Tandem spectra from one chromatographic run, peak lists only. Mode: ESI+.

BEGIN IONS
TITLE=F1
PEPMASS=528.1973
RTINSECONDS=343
111.045 16
120.081 100
121.083 10
163.081 6
172.077 5
180.102 26
189.104 5
191.083 5
200.068 5
208.063 5
217.100 11
219.135 4
261.086 9
321.108 7
390.147 19
391.144 8
END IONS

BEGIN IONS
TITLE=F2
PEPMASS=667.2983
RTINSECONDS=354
309.112 2
358.178 4
368.166 4
382.177 2
386.170 2
416.208 3
418.204 4
428.183 8
442.196 11
443.199 3
460.211 24
461.213 5
540.015 3
621.954 5
622.029 100
623.035 12
624.035 2
667.296 2
END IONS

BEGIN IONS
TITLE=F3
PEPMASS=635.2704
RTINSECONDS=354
177.105 7
203.107 2
205.100 5
323.139 5
350.147 2
355.155 2
366.184 24
367.187 8
368.161 6
369.163 2
384.192 24
385.196 4
386.172 4
410.170 7
428.182 100
429.186 32
430.191 5
558.250 3
575.253 2
635.278 3
END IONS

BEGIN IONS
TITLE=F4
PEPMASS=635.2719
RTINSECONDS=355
177.104 6
203.081 4
205.099 8
249.084 3
323.142 3
324.142 3
366.183 21
367.186 8
368.162 6
384.149 3
384.192 30
385.196 10
386.173 4
387.172 3
410.170 8
428.183 100
429.184 31
430.191 4
END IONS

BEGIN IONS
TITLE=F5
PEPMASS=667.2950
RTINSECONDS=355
231.081 2
281.118 3
297.133 3
358.183 2
398.211 2
418.195 3
428.180 5
429.191 2
442.196 10
460.210 23
461.211 7
477.982 2
540.010 4
622.030 100
623.029 14
624.030 2
END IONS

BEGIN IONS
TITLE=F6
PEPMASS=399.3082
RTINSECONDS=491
175.015 15
231.079 5
399.309 100
END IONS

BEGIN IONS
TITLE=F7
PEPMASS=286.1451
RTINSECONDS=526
88.074 9
115.055 10
135.043 34
136.049 5
143.050 18
151.101 5
159.043 7
171.044 17
173.061 6
201.055 100
202.063 5
284.296 41
286.144 13
END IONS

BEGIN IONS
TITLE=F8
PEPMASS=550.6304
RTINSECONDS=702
298.351 5
550.627 100
END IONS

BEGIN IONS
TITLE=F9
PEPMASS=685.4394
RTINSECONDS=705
670.757 2
685.436 100
END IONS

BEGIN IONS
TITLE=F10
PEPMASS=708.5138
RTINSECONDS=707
363.176 3
439.201 7
495.268 58
496.275 24
551.235 3
551.327 97
552.269 4
552.333 34
553.335 3
607.391 100
608.391 38
609.398 10
663.453 93
664.457 46
665.458 10
END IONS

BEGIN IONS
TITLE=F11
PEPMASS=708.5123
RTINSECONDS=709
439.203 14
440.204 6
495.267 84
496.271 17
497.275 9
551.235 5
551.327 92
552.331 42
553.344 7
607.392 88
608.396 41
609.402 16
663.454 100
664.459 43
665.462 10
END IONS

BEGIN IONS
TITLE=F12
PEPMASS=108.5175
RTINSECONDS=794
57.938 100
88.004 56
97.009 62
99.946 65
102.957 37
106.015 51
END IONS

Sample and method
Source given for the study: food metagenome
Acquired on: maXis
Study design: Untargeted metabolomics of diverse complex food samples, including condiments, sauces, spices and sweeteners, extracted with ethanol. The study is a survey of food chemistry with no designed group comparison.
Preparation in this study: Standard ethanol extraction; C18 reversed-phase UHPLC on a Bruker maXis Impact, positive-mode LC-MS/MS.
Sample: extract: ethanol; method: C18 RP-UHPLC, positive mode, maXis Impact; material: zero calorie sweetener
Dataset: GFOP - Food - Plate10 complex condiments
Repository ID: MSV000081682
